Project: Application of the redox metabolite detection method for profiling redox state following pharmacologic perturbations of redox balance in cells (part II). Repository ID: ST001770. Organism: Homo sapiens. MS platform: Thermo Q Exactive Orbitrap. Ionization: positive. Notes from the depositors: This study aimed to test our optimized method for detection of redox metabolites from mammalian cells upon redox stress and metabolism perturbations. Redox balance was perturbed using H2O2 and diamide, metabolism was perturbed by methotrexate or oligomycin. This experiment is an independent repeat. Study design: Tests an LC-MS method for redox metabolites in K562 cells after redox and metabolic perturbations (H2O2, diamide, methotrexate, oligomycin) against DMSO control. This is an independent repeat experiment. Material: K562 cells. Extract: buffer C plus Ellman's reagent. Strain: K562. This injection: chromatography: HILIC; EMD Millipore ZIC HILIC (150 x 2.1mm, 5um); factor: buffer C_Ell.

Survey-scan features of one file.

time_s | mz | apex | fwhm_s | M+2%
294 | 166.144 | 1.9e5 | 8 | -
294 | 813.682 | 1.8e5 | 47 | -
294 | 272.112 | 1.5e5 | 30 | -
294 | 447.973 | 1.3e5 | 15 | -
294 | 400.243 | 1.1e5 | 28 | -
294 | 84.509 | 1.0e5 | 41 | -
294 | 90.658 | 8.3e4 | 11 | -
294 | 121.087 | 7.2e4 | 8 | -
294 | 308.116 | 4.9e4 | 17 | -
297 | 276.143 | 7.6e5 | 23 | -
297 | 435.938 | 4.6e5 | 40 | -
297 | 758.567 | 4.1e5 | 47 | -
297 | 703.573 | 3.9e5 | 45 | -
297 | 200.091 | 3.8e5 | 26 | -
297 | 814.630 | 2.8e5 | 19 | -
297 | 345.086 | 2.8e5 | 26 | -
297 | 706.536 | 2.5e5 | 43 | -
297 | 90.548 | 2.5e5 | 30 | -
297 | 744.588 | 2.2e5 | 47 | -
297 | 240.142 | 2.1e5 | 38 | -
297 | 313.175 | 2.1e5 | 71 | -
297 | 255.097 | 2.0e5 | 13 | -
297 | 444.031 | 1.7e5 | 23 | -
297 | 126.022 | 1.5e5 | 15 | -
297 | 128.070 | 1.5e5 | 15 | -
297 | 475.952 | 1.5e5 | 13 | -
297 | 220.106 | 1.5e5 | 15 | -
297 | 242.099 | 1.2e5 | 17 | -
297 | 168.032 | 1.2e5 | 9 | -
297 | 459.974 | 9.9e4 | 21 | -
297 | 335.015 | 9.5e4 | 17 | -
297 | 417.996 | 9.4e4 | 15 | -
297 | 782.566 | 9.1e4 | 15 | -
297 | 179.107 | 7.7e4 | 9 | -
299 | 395.126 | 2.7e5 | 23 | -
299 | 200.175 | 2.5e5 | 19 | -
299 | 450.932 | 2.0e5 | 21 | -
299 | 418.931 | 1.7e5 | 23 | -
299 | 446.980 | 1.6e5 | 19 | -
299 | 474.009 | 1.4e5 | 19 | -
